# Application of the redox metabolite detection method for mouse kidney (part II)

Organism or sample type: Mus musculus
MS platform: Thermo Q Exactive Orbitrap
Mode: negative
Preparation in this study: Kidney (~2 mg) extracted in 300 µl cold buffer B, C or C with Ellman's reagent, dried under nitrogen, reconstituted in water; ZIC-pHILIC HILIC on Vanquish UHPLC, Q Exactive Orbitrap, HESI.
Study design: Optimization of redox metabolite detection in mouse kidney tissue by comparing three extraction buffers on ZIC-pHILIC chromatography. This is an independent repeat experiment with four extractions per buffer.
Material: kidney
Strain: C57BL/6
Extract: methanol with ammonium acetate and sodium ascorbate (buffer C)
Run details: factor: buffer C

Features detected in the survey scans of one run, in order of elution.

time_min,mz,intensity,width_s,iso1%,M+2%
7.72,378.998,9.8e4,9,-,-
7.72,424.056,9.3e4,10,-,-
7.72,124.988,8.9e4,9,-,-
7.72,220.029,6.9e4,9,-,-
7.72,111.045,6.8e4,9,-,-
7.72,177.034,6.6e4,6,-,-
7.72,361.058,6.3e4,9,-,-
7.74,376.050,5.1e5,12,-,-
7.75,266.998,5.5e5,20,-,-
7.75,163.017,5.0e5,16,-,-
7.75,359.049,3.9e5,19,-,-
7.75,168.082,3.0e5,169,-,-
7.75,362.987,2.7e5,13,-,-
7.75,350.043,2.6e5,18,-,-
7.75,163.015,2.5e5,13,-,-
7.75,362.042,2.4e5,18,-,-
7.75,80.965,2.3e5,125,-,-
7.75,535.053,2.0e5,15,-,-
7.75,247.994,1.7e5,11,-,-
7.75,370.063,1.2e5,10,-,-
7.75,254.698,1.2e5,4,-,-
7.75,431.031,1.1e5,21,-,-
7.75,96.985,1.1e5,52,-,-
7.75,434.009,7.1e4,7,-,-
7.75,228.088,6.7e4,3,-,-
7.77,381.049,2.2e5,18,-,-
7.77,125.900,1.5e5,32,-,-
7.77,287.052,1.4e5,10,28,-
7.77,446.991,1.2e5,16,-,-
7.77,116.035,1.2e5,27,-,-
7.77,244.985,6.5e4,4,-,-
7.80,369.014,5.2e5,15,-,-
7.80,345.027,3.6e5,13,-,-
7.80,154.999,3.1e5,24,-,-
7.80,377.034,2.8e5,30,-,-
7.80,373.063,2.3e5,26,-,-
7.80,175.013,1.8e5,22,-,-
7.80,353.054,1.4e5,16,-,-
7.80,141.017,1.2e5,15,-,-
7.80,185.155,1.1e5,7,-,-
7.80,395.045,1.1e5,15,-,-
7.80,162.968,1.0e5,7,-,-
7.80,159.078,8.9e4,15,-,-
7.80,272.055,8.0e4,3,-,-
7.80,222.765,6.9e4,6,-,-
7.80,338.044,6.8e4,6,7,-
7.80,297.153,6.7e4,7,-,-
7.82,353.036,3.4e5,19,-,-
7.82,168.024,2.6e5,18,-,-
7.82,175.061,1.3e5,18,-,-
7.82,397.008,6.5e4,12,-,-
7.82,255.032,6.4e4,4,-,-
7.82,556.049,6.3e4,3,-,-
7.82,371.067,6.3e4,4,-,-
7.85,142.999,6.2e5,44,-,-
7.85,369.099,5.5e5,16,16,-
7.85,189.004,3.5e5,41,-,-
7.85,337.048,2.7e5,12,-,-
7.85,128.983,1.9e5,24,-,-
7.85,372.079,1.5e5,4,-,-
7.85,400.110,1.2e5,13,-,-
7.85,256.059,1.2e5,6,-,-
7.85,240.051,1.1e5,12,-,-
7.85,182.010,1.0e5,6,-,-
7.85,163.048,9.9e4,10,-,-
7.85,351.141,9.1e4,13,-,-
7.85,266.931,8.8e4,4,-,-
7.85,319.079,8.4e4,4,-,-
7.85,249.991,7.9e4,4,-,-
7.85,135.045,7.3e4,7,-,-
7.85,370.016,7.2e4,16,13,-
7.85,335.064,6.8e4,7,-,-
7.87,185.007,2.5e5,22,-,-
7.87,222.980,2.0e5,12,-,-
7.87,228.205,1.1e5,4,-,-
7.87,131.035,7.3e4,9,-,-
7.87,458.115,6.3e4,9,-,-
7.89,223.102,2.2e5,10,-,-
7.89,365.013,1.8e5,16,-,-
7.89,189.021,1.8e5,12,-,-
7.89,294.083,1.7e5,12,-,-
7.89,145.051,1.6e5,28,-,-
7.89,182.964,1.4e5,10,-,-
7.89,357.057,1.2e5,30,-,-
7.89,291.053,1.1e5,4,-,-
7.89,229.997,9.2e4,4,-,-
7.89,354.039,9.1e4,4,-,-
7.89,529.035,7.5e4,4,-,-
7.89,378.038,7.2e4,4,-,-
7.89,533.130,6.6e4,4,-,-
7.89,350.053,6.5e4,4,-,-
7.91,488.162,4.5e5,12,-,-
7.92,73.029,4.5e5,31,-,-
7.92,332.057,4.5e5,16,20,20
7.92,160.098,3.4e5,13,-,-
7.92,105.008,2.8e5,16,-,-
7.92,329.073,2.6e5,11,-,-
7.92,365.084,2.2e5,10,6,-
7.92,336.062,2.0e5,13,-,-
7.92,103.000,1.8e5,7,-,-
7.92,249.025,1.4e5,3,-,-
7.92,406.998,1.1e5,15,-,-
7.92,351.074,1.0e5,6,-,-
7.92,494.091,8.6e4,4,-,-
7.92,322.048,8.4e4,4,-,-
7.92,247.093,8.2e4,4,-,-
7.92,377.059,6.9e4,18,-,-
7.92,364.053,6.5e4,4,-,-
7.92,224.083,6.2e4,4,-,-
7.94,220.983,5.9e5,18,12,11
7.94,117.019,4.4e5,122,-,-
7.94,516.157,2.1e5,4,-,-
7.94,263.058,1.5e5,6,-,-
7.94,288.145,1.4e5,12,-,-
7.94,486.183,1.1e5,6,-,-
7.94,489.166,9.9e4,9,-,-
7.94,351.055,9.7e4,12,-,-
7.94,205.083,7.2e4,7,-,-
7.94,649.270,7.2e4,4,12,-
7.94,235.121,6.5e4,7,-,-
7.94,365.054,6.2e4,4,-,-
7.94,239.140,6.2e4,4,-,-
7.94,319.078,6.1e4,4,-,-
7.96,510.144,1.9e5,15,-,-
7.97,299.062,5.9e5,11,11,-
7.97,201.052,5.7e5,21,-,-
7.97,356.056,4.2e5,28,-,-
7.97,341.019,2.7e5,12,-,-
7.97,808.123,2.1e5,7,-,-
7.97,303.058,9.9e4,9,-,-
7.97,319.140,9.6e4,4,-,-
7.97,199.805,9.1e4,9,-,-
7.97,357.068,8.9e4,13,-,-
7.97,316.036,8.6e4,6,-,-
7.97,460.167,7.8e4,7,-,-
7.97,333.069,7.1e4,7,-,-
7.97,236.957,6.6e4,4,-,-
7.97,339.075,6.5e4,4,-,-
7.97,547.146,6.4e4,9,-,-
7.97,358.128,6.2e4,4,-,-
7.99,135.024,3.4e5,7,-,-
7.99,403.556,3.2e5,12,64,-
7.99,210.983,2.2e5,27,-,-
7.99,195.811,1.9e5,13,-,-
7.99,74.962,1.4e5,25,-,-
7.99,345.067,8.0e4,12,-,-
7.99,224.940,7.5e4,6,-,-
7.99,278.942,7.4e4,9,-,-
7.99,403.036,7.1e4,4,-,-
7.99,257.114,6.8e4,4,-,-
7.99,482.150,6.6e4,4,-,-
8.02,75.009,5.3e5,22,-,-
8.02,135.035,4.5e5,7,-,-
8.02,254.698,4.1e5,10,24,-
8.02,198.072,3.9e5,15,-,-
8.02,296.135,2.5e5,8,-,-
8.02,220.119,1.8e5,12,-,-
8.02,244.023,9.6e4,12,-,-
8.02,239.060,9.3e4,6,-,-
8.02,74.994,9.0e4,7,-,-
8.02,342.022,8.2e4,4,-,-
8.02,344.036,7.9e4,4,-,-
8.02,310.067,7.8e4,9,-,-
8.02,346.141,6.9e4,4,-,-
8.04,321.044,4.6e5,16,-,-
8.04,308.067,1.9e5,9,-,-
8.04,117.019,5.1e5,63,-,-
8.04,132.868,4.2e5,34,-,-
8.04,177.092,2.6e5,56,-,-
8.04,158.119,2.1e5,18,-,-
8.04,134.865,2.0e5,38,-,-
8.04,94.925,1.5e5,6,-,-
8.04,99.045,1.4e5,7,-,-
8.04,287.125,8.9e4,4,-,-
8.04,421.088,7.0e4,4,-,-
8.07,173.093,5.2e5,16,-,-
8.07,341.147,3.0e5,18,20,-
8.07,271.067,3.0e5,12,-,-
8.07,101.061,2.8e5,18,-,-
8.07,93.035,2.1e5,171,-,-
8.07,368.158,1.4e5,12,-,-
8.07,228.009,1.4e5,9,-,-
8.07,325.071,1.4e5,13,-,-
8.07,144.111,1.2e5,16,-,-
8.07,238.007,1.2e5,4,-,-
8.07,194.986,1.1e5,12,-,-
8.07,131.035,1.1e5,6,-,-
8.07,419.091,1.0e5,13,-,-
8.07,246.057,7.5e4,7,-,-
8.07,155.108,6.8e4,7,-,-
8.07,246.020,6.3e4,4,-,-
8.07,391.001,6.2e4,7,-,-
8.07,306.120,6.1e4,4,-,-
8.09,322.047,8.9e4,11,-,-
8.09,311.062,4.9e5,9,-,-
8.09,192.988,4.0e5,15,-,-
8.09,133.014,3.5e5,79,-,-
8.09,239.004,2.6e5,19,-,-
8.09,197.808,2.4e5,19,-,-
8.09,157.012,2.0e5,21,-,-
8.09,92.928,1.7e5,21,-,-
8.09,297.047,1.6e5,20,-,-
8.09,128.997,1.3e5,40,-,-
8.09,326.074,9.6e4,7,-,-
8.09,432.083,9.2e4,10,-,-
8.09,332.126,8.5e4,7,7,-
8.09,359.024,8.2e4,4,-,-
8.09,127.004,8.0e4,18,-,-
8.09,118.015,8.0e4,12,-,-
8.09,330.021,7.3e4,12,-,-
8.09,262.153,6.9e4,4,-,-
8.09,353.090,6.9e4,3,-,-
8.09,323.061,6.7e4,4,-,-
8.09,305.032,6.1e4,4,-,-
8.11,315.057,5.4e5,9,3,-
8.11,145.020,5.2e5,13,-,-
8.11,226.012,4.0e5,28,-,-
8.11,245.114,2.9e5,12,-,-
8.11,293.049,2.2e5,9,4,-
8.11,202.973,2.1e5,13,-,-
8.11,331.029,1.8e5,11,-,-
8.11,313.024,1.5e5,13,-,-
8.11,296.952,1.5e5,10,-,-
8.11,317.032,1.3e5,21,-,-
8.11,301.104,1.2e5,10,-,-
8.11,334.992,1.1e5,7,-,-
8.11,332.147,8.5e4,4,-,-
8.11,241.144,8.0e4,4,-,-
8.11,323.008,6.5e4,9,-,-
8.14,182.988,5.7e5,16,-,-
8.14,289.037,5.6e5,13,-,-
8.14,216.993,4.3e5,12,-,-
8.14,288.041,1.8e5,6,-,-
8.14,182.964,1.4e5,7,-,-
8.14,145.004,1.4e5,7,-,-
8.14,276.018,1.1e5,10,-,-
8.14,305.015,1.0e5,17,-,-
8.14,250.947,9.4e4,4,-,-
8.14,279.037,9.4e4,10,-,-
8.14,391.065,8.2e4,14,-,-
8.14,351.038,8.0e4,6,-,-
8.14,437.070,7.7e4,4,-,-
8.14,298.948,7.6e4,10,-,-
8.14,395.046,6.9e4,4,-,-
8.14,116.035,6.7e4,9,-,-
8.14,316.402,6.1e4,6,-,-
8.16,120.012,3.5e5,21,-,-
8.16,303.034,1.8e5,13,7,37
8.16,200.020,1.4e5,15,-,-
8.16,134.047,1.3e5,9,-,-
8.16,202.943,1.2e5,19,-,-
8.16,185.155,1.1e5,42,-,-
8.16,224.083,1.0e5,6,-,-
8.16,229.000,9.4e4,4,-,-
8.16,144.968,9.2e4,9,-,-
8.16,98.025,8.5e4,15,-,-
8.16,219.045,8.2e4,12,-,-
8.16,239.017,7.7e4,7,-,-
8.16,474.605,6.8e4,7,-,-
8.19,323.043,2.3e5,12,-,-
8.19,312.168,1.2e5,7,-,-
8.21,290.041,6.9e4,15,-,-
8.21,352.070,6.8e4,7,-,-
8.21,371.047,2.8e5,23,-,-
8.21,316.068,1.8e5,4,-,-
8.21,217.048,1.6e5,13,-,-
8.21,247.994,1.5e5,17,-,-
8.21,334.059,1.5e5,15,-,-
8.21,348.056,1.4e5,16,-,-
8.21,574.086,1.4e5,11,-,-
8.21,181.994,9.9e4,6,-,-
8.21,405.029,9.5e4,4,-,-
8.21,292.068,8.4e4,4,-,-
8.21,259.130,6.7e4,16,-,-
8.21,247.047,6.3e4,10,-,-
8.24,166.054,3.5e5,50,-,-
8.24,171.066,1.1e5,30,-,-
8.24,136.863,9.0e4,6,-,-
8.24,294.009,6.9e4,12,-,-
8.24,344.055,6.7e4,4,-,-
8.26,404.045,1.2e5,21,-,-
8.26,191.039,5.8e5,22,-,-
8.26,145.009,5.1e5,9,-,-
8.26,222.992,2.2e5,15,-,-
8.26,437.026,1.9e5,10,17,-
8.26,116.983,1.5e5,58,-,-
8.26,264.018,1.4e5,13,-,-
8.26,143.071,1.3e5,45,-,-
8.26,145.051,1.3e5,36,-,-
8.26,145.061,9.9e4,6,-,-
8.26,179.019,9.8e4,9,-,-
8.26,198.986,9.2e4,13,-,-
8.26,342.045,7.1e4,10,-,-
8.29,160.025,5.3e5,19,-,-
8.29,101.061,2.7e5,47,-,-
8.29,325.095,1.5e5,13,-,-
8.29,313.018,1.3e5,7,-,-
8.29,158.994,1.2e5,18,-,-
8.29,197.987,1.1e5,21,-,-
8.29,277.057,9.0e4,7,-,-
8.29,359.024,8.9e4,14,-,-
8.29,169.087,8.3e4,16,-,-
8.29,269.249,8.1e4,12,-,-
8.29,346.057,7.8e4,10,-,-
8.29,391.033,6.6e4,10,-,-
8.29,380.089,6.2e4,9,-,-
8.31,370.063,1.0e5,15,-,-
8.31,335.026,8.1e4,14,-,-
8.31,336.058,5.6e5,12,-,-
8.31,123.902,3.7e5,47,-,-
8.31,358.040,3.1e5,10,12,-
8.31,403.061,2.6e5,16,16,-
8.31,381.086,1.7e5,15,-,-
8.31,594.064,1.7e5,6,-,-
8.31,208.010,1.4e5,18,-,-
8.31,166.975,1.3e5,12,-,-
8.31,100.040,1.3e5,25,-,-
8.31,345.028,1.2e5,9,-,-
8.31,273.109,1.2e5,14,-,-
8.31,352.052,1.1e5,17,-,-
8.31,431.095,9.6e4,13,-,-
8.31,94.993,9.4e4,30,-,-
8.31,74.993,9.1e4,10,-,-
8.31,246.026,8.9e4,16,-,-
8.31,261.073,8.4e4,3,-,-
8.31,354.068,6.5e4,4,-,-
8.31,127.897,6.3e4,10,-,-
8.34,199.001,3.1e5,15,-,-
8.34,372.124,2.3e5,12,-,-
8.34,307.031,1.8e5,16,13,-
8.34,325.041,1.4e5,7,-,-
8.34,192.040,1.3e5,13,-,-
8.34,353.090,1.3e5,12,23,-
8.34,274.130,1.3e5,12,-,-
8.34,250.145,7.7e4,13,-,-
8.34,297.023,6.6e4,10,-,-
8.36,182.007,2.0e5,18,-,-
8.36,116.072,8.4e4,16,-,-
8.36,86.025,7.6e4,12,-,-
8.36,254.698,7.2e4,4,-,-
8.39,125.900,1.4e5,16,-,-
8.39,338.073,9.8e4,15,21,-
8.39,289.141,9.7e4,12,-,-
8.39,96.985,9.0e4,31,-,-
8.39,386.035,7.6e4,16,31,-
8.39,203.989,7.5e4,10,-,-
8.39,320.034,6.6e4,14,-,-
8.39,122.033,6.5e4,10,-,-
8.41,382.063,3.6e5,21,14,-
8.41,305.052,3.4e5,18,-,-
8.41,154.015,2.1e5,19,-,-
8.41,203.054,1.0e5,13,-,-
8.41,110.025,7.8e4,16,-,-
8.41,200.020,7.4e4,6,-,-
8.44,226.039,3.1e5,43,12,-
8.44,288.120,3.0e5,13,8,-
8.44,320.063,1.9e5,18,-,-
8.44,315.396,1.6e5,12,44,-
8.44,320.092,1.5e5,7,22,-
8.44,376.137,1.3e5,15,18,-
8.44,356.056,1.3e5,22,-,-
8.44,134.046,1.3e5,12,-,-
8.44,212.018,9.9e4,13,-,-
8.44,113.061,8.2e4,28,-,-
8.44,188.939,7.7e4,18,-,-
8.44,290.088,7.1e4,12,-,-
8.44,239.140,6.5e4,15,-,-
8.44,140.978,6.3e4,19,-,-
8.44,304.068,6.1e4,6,-,-
8.46,319.031,4.1e5,30,-,-
8.46,250.039,3.0e5,22,15,-
8.46,133.087,1.2e5,33,-,-
8.46,364.053,8.5e4,25,-,-
8.46,373.063,7.7e4,18,-,-
8.46,198.954,6.4e4,13,-,-
8.49,366.068,1.4e5,13,-,-
8.49,112.040,9.4e4,24,-,-
8.49,307.061,6.7e4,9,-,-
8.49,198.089,6.4e4,12,-,-
8.51,114.020,1.4e5,24,-,-
8.51,122.968,1.4e5,27,-,-
8.51,156.943,8.8e4,19,-,-
8.51,229.997,8.7e4,21,27,-
8.51,398.058,8.2e4,19,-,-
8.51,442.066,7.4e4,9,-,-
8.51,293.045,6.5e4,15,-,-
8.54,142.999,5.9e5,15,7,-
8.54,172.958,2.6e5,33,-,-
8.54,116.960,1.5e5,49,-,-
8.54,194.991,1.4e5,27,-,-
8.54,267.066,1.3e5,18,-,-
8.54,325.071,1.0e5,12,35,-
8.54,249.025,9.5e4,20,-,-
8.54,316.081,6.1e4,12,-,-
8.56,143.035,4.9e5,9,-,-
8.56,201.052,4.1e5,16,-,-
8.56,284.125,1.7e5,20,17,-
8.56,262.057,1.2e5,16,-,-
8.56,311.396,1.0e5,4,-,-
8.56,212.018,6.3e4,9,-,-
